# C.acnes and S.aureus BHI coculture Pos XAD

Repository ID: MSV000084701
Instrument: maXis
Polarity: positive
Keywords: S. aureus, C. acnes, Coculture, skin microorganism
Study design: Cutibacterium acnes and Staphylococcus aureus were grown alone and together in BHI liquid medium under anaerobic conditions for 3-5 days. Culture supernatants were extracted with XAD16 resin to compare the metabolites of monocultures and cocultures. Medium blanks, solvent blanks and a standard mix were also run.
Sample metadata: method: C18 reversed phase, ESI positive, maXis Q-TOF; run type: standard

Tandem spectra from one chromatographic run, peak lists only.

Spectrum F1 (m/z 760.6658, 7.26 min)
247.0764;100,176.0389;88,201.1238;68,129.1031;58,284.1607;55,219.0796;54,244.0931;43,490.1587;40,199.1827;36,264.1036;31,229.1162;29,286.1384;27,200.1011;27,375.1304;25,408.1460;24,491.1508;23,473.1355;22,275.2062;22,472.1493;20,315.1340;19,202.1263;18,376.1330;18,266.1501;16,512.2628;16,494.2612;15,311.1333;15,227.1769;15,603.2604;14

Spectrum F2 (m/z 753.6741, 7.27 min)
176.0375;100,247.0740;94,201.1239;94,490.1625;82,375.1303;54,219.0788;51,264.1006;37,284.1621;35,229.1180;33,244.0923;33,286.1391;32,129.1033;32,473.1386;28,200.1032;26,472.1518;26,357.1218;25,603.2481;25,315.1314;25,491.1588;24,474.1597;21,199.1805;20,385.2052;17,275.2083;16,147.1125;16,298.1029;15,426.1625;15,342.2012;14,229.0619;14

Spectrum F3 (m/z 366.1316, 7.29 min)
366.1294;100,334.0922;12,152.0601;10,338.1100;10,222.0296;6,217.0452;6,265.0730;6,197.1269;6,336.0415;6,279.1034;5

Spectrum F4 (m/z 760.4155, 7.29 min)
176.0382;100,490.1618;79,247.0733;70,201.1244;45,129.1024;39,200.1011;38,264.1003;37,315.1303;32,491.1544;30,189.0880;29,229.1172;28,244.0914;28,375.1341;26,219.0807;23,342.2024;22,246.0912;20,248.0733;19,472.1426;18,187.1469;17,376.1264;17,311.1383;17,155.0816;17,159.0944;17,229.0658;17,357.1754;16,161.0889;15,243.1487;15,275.2070;15

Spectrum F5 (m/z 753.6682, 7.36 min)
176.0385;100,247.0751;73,201.1235;69,474.1618;62,490.1573;55,231.0813;55,244.0926;51,284.1616;43,219.0803;38,229.1181;37,129.1042;36,264.0997;35,315.1324;33,200.1029;30,357.1179;29,298.1036;26,472.1505;26,587.2537;26,130.0862;22,359.1382;22,456.1525;22,286.1388;22,603.2433;21,357.1787;21,457.1439;21,147.1153;20,199.1790;19,248.1048;18

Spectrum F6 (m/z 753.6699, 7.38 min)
231.0798;100,474.1651;83,176.0382;73,247.0748;71,490.1616;71,201.1220;64,244.0935;56,286.1419;48,229.1197;43,129.1041;42,322.1038;39,200.1019;37,315.1315;34,359.1421;26,248.1075;26,457.1424;26,187.1444;24,298.1039;24,491.1534;23,284.1628;23,456.1547;22,603.2396;22,199.1794;22,147.1144;20,475.1674;20,385.2080;20,341.1245;20,375.1357;19

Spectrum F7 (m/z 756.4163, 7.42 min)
176.0382;100,247.0743;87,490.1622;70,229.1173;61,201.1220;60,284.1609;49,244.0933;48,231.0782;48,129.1033;43,264.1039;42,200.1006;42,219.0817;42,286.1387;34,474.1603;32,375.1320;31,472.1447;30,315.1289;29,199.1821;28,298.1001;26,523.3247;26,385.2090;24,587.2375;24,603.2419;23,248.1080;22,187.1459;22,473.1371;22,189.0905;22,147.1146;21

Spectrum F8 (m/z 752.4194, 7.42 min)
231.0796;100,474.1644;88,201.1246;83,229.1174;65,248.1060;59,244.0912;54,200.1039;47,456.1497;37,247.0726;37,315.1299;36,359.1367;33,587.2451;32,284.1603;32,176.0397;31,129.1028;30,298.1020;28,187.1438;28,199.1790;26,357.1744;24,203.0815;22,490.1591;22,475.1643;22,286.1422;21,458.1502;18,227.0652;18,173.1276;17,322.1070;17,457.1428;17

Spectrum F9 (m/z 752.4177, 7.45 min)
231.0789;100,474.1648;91,201.1227;76,248.1075;64,244.0913;54,229.1177;43,286.1395;43,456.1526;39,200.1031;37,359.1374;37,129.1045;32,247.0751;30,284.1589;29,490.1622;28,385.2056;27,176.0387;26,199.1804;26,315.1306;24,475.1603;24,341.1284;23,342.2032;23,147.1134;22,587.2526;22,457.1452;21,264.1007;19,298.1055;19,219.0789;19,266.1533;19

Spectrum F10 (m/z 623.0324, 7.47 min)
540.0063;100,623.0335;87,477.9902;39,558.0189;33,475.9932;26,455.9870;22,393.9688;21,413.9777;15,415.9721;15,331.9537;12,322.1042;11,541.0103;10,289.9457;8,351.9584;8,457.9852;7,125.9917;6,291.9370;5,353.9555;5,290.9283;5,333.9490;5,478.9853;4,395.9655;4,373.9646;4,287.9470;4,559.0145;4,352.9458;4,245.9378;4,416.9667;3

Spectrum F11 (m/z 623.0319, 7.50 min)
540.0061;100,623.0319;97,477.9886;42,558.0184;37,393.9709;22,475.9935;20,413.9774;18,455.9867;18,415.9727;16,541.0080;12,331.9527;11,351.9609;9,289.9431;8,457.9819;6,353.9547;6,269.9380;4,287.9440;4,290.9261;4,395.9691;4,478.9873;4,291.9375;4,333.9458;4,309.9488;4,329.9582;4,559.0159;4,125.9941;4,373.9641;4

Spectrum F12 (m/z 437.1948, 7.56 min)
437.1952;100,174.9714;31,221.1671;10,192.9802;8,193.9814;7,158.9751;7,159.0866;7,434.2539;6,435.2978;6,111.0785;6,435.2480;5,177.0424;5,189.0421;5,346.0176;5,177.0782;5,182.9930;5,391.1709;5

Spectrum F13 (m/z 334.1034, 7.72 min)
334.1028;100,308.0951;16,117.0575;8,221.0909;7,197.1358;7,207.0940;7,239.1141;7

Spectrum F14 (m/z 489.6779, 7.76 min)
342.1167;100,333.1117;40,328.1027;25,268.0959;15,489.6798;11,286.1070;9,319.0969;9,334.1062;7,343.1187;7,314.0879;6,388.1050;6,269.0982;3,305.0825;2,333.2730;2,378.0893;2,336.1177;2,333.2349;2,354.1279;2,329.1055;2,335.1103;2,389.1049;2,344.1084;1,316.0840;1,242.1177;1,444.3457;1,330.0991;1,360.0656;1,346.0983;1

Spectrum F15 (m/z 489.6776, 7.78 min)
342.1173;100,333.1113;41,328.1011;28,268.0959;11,489.6781;11,343.1211;11,319.0953;10,314.0859;9,388.1039;9,286.1078;8,334.1044;7,269.1006;3,389.1060;3,329.1048;3,344.1150;3,378.0856;3,333.2860;2,340.1042;2,354.1252;2,316.0829;2,333.2563;2,333.2198;2,360.0771;1,248.9917;1,320.1031;1,287.1073;1,319.1886;1

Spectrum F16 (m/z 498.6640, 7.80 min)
268.0965;100,342.0977;85,286.1068;50,343.0980;45,388.0694;22,269.0992;16,360.0366;15,328.0831;15,334.0568;14,390.0679;11,341.0992;10,313.1331;9,329.0821;9,344.0966;8,385.0715;8,389.0699;6,287.1101;6,362.0348;6,400.0792;6,392.0777;4,403.0577;4,361.0399;4,314.1331;3,369.0745;3,336.0552;3,402.0737;3,270.1019;3,391.0676;3

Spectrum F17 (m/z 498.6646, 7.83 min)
268.0980;100,286.1079;58,342.1006;29,388.0694;27,343.0974;20,269.1006;16,360.0361;12,334.0583;10,328.0836;10,287.1120;9,390.0651;9,389.0708;8,400.0778;7,313.1306;6,385.0699;6,341.1003;5,329.0784;5,336.1226;5,392.0705;5,348.0318;4,369.0761;4,336.0515;4,212.1108;4,394.0678;4,362.0395;4,372.0458;3,314.1316;3,370.0762;3

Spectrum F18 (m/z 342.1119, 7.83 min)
268.0964;100,286.1066;48,334.0588;22,269.1003;12,212.1080;10,287.1112;10,241.1131;6,313.1264;6,331.0615;5,336.0536;5,335.0576;4,285.0997;4,314.1349;3,213.1132;3,320.0434;3,340.1336;3,270.0961;3,338.0488;2,240.1052;2,163.0336;2,214.1222;2,327.0343;2,95.0895;2,342.1070;2

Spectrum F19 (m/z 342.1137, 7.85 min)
268.0967;100,286.1071;47,269.1010;20,334.0565;16,313.1283;10,336.0532;9,331.0613;9,287.1115;8,212.1077;6,340.1346;5,337.0625;5,322.0362;4,312.1169;4,270.0971;4,285.0924;3,334.1073;3,325.2172;3,313.0542;2,211.2016;2,213.1018;2,287.0411;2,163.0330;2,105.0405;2,133.1218;2

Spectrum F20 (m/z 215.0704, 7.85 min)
213.1089;100,131.9968;66,116.9637;55,184.1140;40,194.9971;40,130.9785;36

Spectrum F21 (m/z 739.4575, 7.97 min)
247.0757;100,360.1578;58,176.0397;47,332.1641;46,484.3164;15,365.2188;15,361.1661;15,185.1270;14,459.2147;14,219.0803;13,371.2359;13,218.1552;12,213.1592;12,248.0819;12,147.1098;11,314.1491;11,333.1649;11,129.1034;11,626.4255;10,254.1508;10,148.0425;9,296.1629;9,737.4974;9,249.0760;8,654.4097;8,457.3100;8,385.2447;8,478.2946;8

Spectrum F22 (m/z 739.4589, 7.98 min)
247.0740;100,360.1590;71,332.1625;70,176.0378;49,219.0785;19,147.1145;18,333.1611;17,361.1597;16,248.0774;14,129.1033;13,314.1515;13,268.1738;12,459.2209;12,478.3032;11,737.5043;9,460.2301;8,385.2498;8,479.3169;8,242.1915;7,296.1610;7,272.1595;7,365.2158;7,355.2637;7,354.2182;7,130.0886;6,539.3134;6,185.1617;6,249.0741;6

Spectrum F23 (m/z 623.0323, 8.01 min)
540.0062;100,623.0330;87,477.9885;37,558.0147;34,475.9923;24,393.9701;24,455.9864;21,413.9745;13,415.9720;13,331.9540;11,541.0088;11,351.9595;10,289.9428;9,457.9838;8,353.9531;5,559.0185;5,373.9619;5,478.9857;5,329.9542;4,411.9813;4,395.9680;4,269.9331;4,290.9298;4,247.9322;3,333.9479;3,391.9714;3,245.9377;3

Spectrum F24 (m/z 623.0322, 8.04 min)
540.0052;100,623.0324;91,477.9893;38,558.0174;31,475.9958;24,393.9699;21,413.9774;17,455.9857;16,541.0078;13,331.9516;13,415.9691;12,351.9603;10,289.9425;8,457.9838;7,329.9594;6,395.9661;5,290.9265;5,478.9913;5,269.9375;5,353.9537;5,373.9633;4,559.0167;4,333.9484;4,371.9662;4,287.9471;4,291.9375;4,204.9755;4,311.9483;4

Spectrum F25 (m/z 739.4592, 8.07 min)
247.0748;100,360.1574;66,332.1625;54,176.0370;46,219.0798;26,218.1517;18,268.1667;16,333.1657;13,129.1030;13,361.1600;13,478.3020;12,459.2283;11,248.0775;10,365.2178;10,242.1880;9,272.1608;9,254.1489;9,314.1516;9,296.1621;8,342.1501;8,353.2167;8,178.0363;7,371.2333;6,157.1357;6,185.1288;6,249.0749;6,484.3175;6,612.4007;6

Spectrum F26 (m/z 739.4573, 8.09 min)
247.0757;100,360.1581;70,176.0377;57,332.1622;53,219.0799;21,365.2176;13,129.1030;12,218.1494;12,478.3082;11,254.1516;11,314.1551;10,626.4272;8,459.2275;8,361.1604;8,333.1675;8,268.1649;8,296.1592;8,272.1586;7,706.4094;7,229.0650;7,248.0745;7,362.1632;6,334.1564;6,242.1863;5,177.0424;5,385.2400;5,593.3266;5,484.3227;4

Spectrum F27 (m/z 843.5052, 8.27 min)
144.0659;100,370.2596;66,322.2393;44,614.4661;24,615.4714;21,371.2597;19,352.2462;19,126.0582;18,323.2407;10,292.2225;10,96.0454;9,388.2743;8,209.1942;6,841.3984;6,314.2820;5,352.2108;5,617.4746;5,533.2329;5,616.1463;5,228.0282;5,199.1790;5,205.2003;4,616.4671;4

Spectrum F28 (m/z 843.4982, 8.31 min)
144.0662;100,370.2565;81,614.4614;52,322.2391;39,126.0577;34,352.2531;31,209.1947;18,371.2628;15,145.0706;11,615.4717;11,352.2126;10,323.2332;9,109.0295;8,353.2471;8,184.0746;7,304.2295;7,388.2762;7,191.1783;7,372.2625;7,596.4422;6,625.1068;6,146.0714;5,109.0501;5,249.0179;5,616.4884;5,292.2243;5,362.2717;5,815.8251;5

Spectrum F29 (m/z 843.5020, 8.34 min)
144.0667;100,370.2604;74,322.2383;47,614.4682;36,371.2635;28,352.2456;24,615.4658;19,126.0579;17,388.2639;17,323.2389;15,292.2288;9,353.2556;9,132.0674;9,145.0734;8,186.0772;7,320.2279;7,191.1813;6,310.2345;5,314.9944;5,226.2138;5,134.0242;5,293.2483;4,209.1904;4,616.4562;4,210.1968;4,368.2446;4,184.0869;4,839.7755;4

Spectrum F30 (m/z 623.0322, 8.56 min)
540.0049;100,623.0334;95,477.9884;47,558.0172;34,475.9917;28,455.9870;23,393.9689;22,413.9783;17,415.9728;17,541.0071;13,331.9539;10,351.9591;9,289.9464;9,457.9829;7,395.9659;6,391.9742;5,287.9475;5,373.9658;5,353.9542;5,269.9360;5,247.9327;4,290.9285;4,559.0165;4,478.9874;4,354.9381;4,416.9547;4,333.9470;4,274.9315;3
